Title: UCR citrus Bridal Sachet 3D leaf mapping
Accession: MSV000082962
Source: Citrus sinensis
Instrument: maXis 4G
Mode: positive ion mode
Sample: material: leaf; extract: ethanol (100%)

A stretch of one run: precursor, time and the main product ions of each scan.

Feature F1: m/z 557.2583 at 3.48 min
x <- c(207.171, 241.062, 255.133, 273.144, 274.152, 291.158, 292.164, 418.198, 435.201, 453.202)
y <- c(12, 13, 28, 100, 33, 77, 21, 17, 35, 12)

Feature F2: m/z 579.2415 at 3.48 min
x <- c(91.049, 147.051, 245.046, 273.148, 327.106, 493.209, 557.707, 574.268, 576.276, 579.239)
y <- c(15, 14, 15, 19, 15, 41, 21, 15, 17, 100)

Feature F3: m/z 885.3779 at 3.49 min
x <- c(185.097, 207.066, 227.096, 243.096, 261.128, 330.144, 385.170, 411.108, 503.299, 885.377)
y <- c(5, 8, 4, 5, 5, 12, 6, 4, 5, 100)

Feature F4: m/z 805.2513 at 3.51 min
x <- c(149.061, 153.016, 153.051, 167.071, 179.033, 195.064, 495.128, 497.145, 498.151, 521.143)
y <- c(21, 24, 17, 15, 19, 26, 18, 100, 34, 12)

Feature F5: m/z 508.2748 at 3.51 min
x <- c(109.026, 121.102, 145.030, 149.093, 167.111, 177.053, 181.149, 289.047, 311.104, 311.144)
y <- c(16, 40, 17, 21, 49, 17, 15, 15, 15, 100)

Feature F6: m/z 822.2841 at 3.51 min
x <- c(89.061, 149.058, 149.092, 163.033, 179.038, 195.065, 347.069, 371.214, 497.145, 498.144)
y <- c(28, 26, 17, 22, 24, 25, 18, 19, 100, 26)

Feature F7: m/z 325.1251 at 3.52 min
x <- c(123.112, 135.115, 155.058, 161.012, 163.078, 199.115, 213.051, 253.125, 295.164, 325.125)
y <- c(11, 8, 8, 9, 15, 8, 6, 11, 7, 100)

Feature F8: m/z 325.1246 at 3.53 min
x <- c(93.074, 162.996, 163.027, 189.120, 200.129, 278.115, 301.154, 313.169, 323.159, 325.127)
y <- c(11, 16, 11, 13, 13, 18, 11, 14, 13, 100)

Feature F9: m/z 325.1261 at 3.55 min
x <- c(95.087, 121.098, 173.017, 185.118, 217.060, 273.099, 289.260, 306.148, 316.156, 325.123)
y <- c(17, 15, 13, 15, 13, 14, 13, 15, 15, 100)

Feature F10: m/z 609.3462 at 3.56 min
x <- c(127.039, 135.116, 163.145, 277.250, 289.252, 290.255, 305.249, 307.262, 308.265, 323.252)
y <- c(15, 10, 12, 10, 42, 12, 14, 100, 17, 21)

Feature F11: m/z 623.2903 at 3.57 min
x <- c(93.068, 147.115, 171.114, 207.136, 281.174, 282.175, 299.182, 300.188, 307.263, 323.257)
y <- c(6, 8, 15, 24, 100, 24, 29, 16, 12, 8)

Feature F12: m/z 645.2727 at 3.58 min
x <- c(177.055, 285.120, 303.134, 304.128, 311.148, 381.230, 483.221, 642.298, 643.297, 645.271)
y <- c(3, 5, 8, 4, 3, 3, 14, 3, 3, 100)
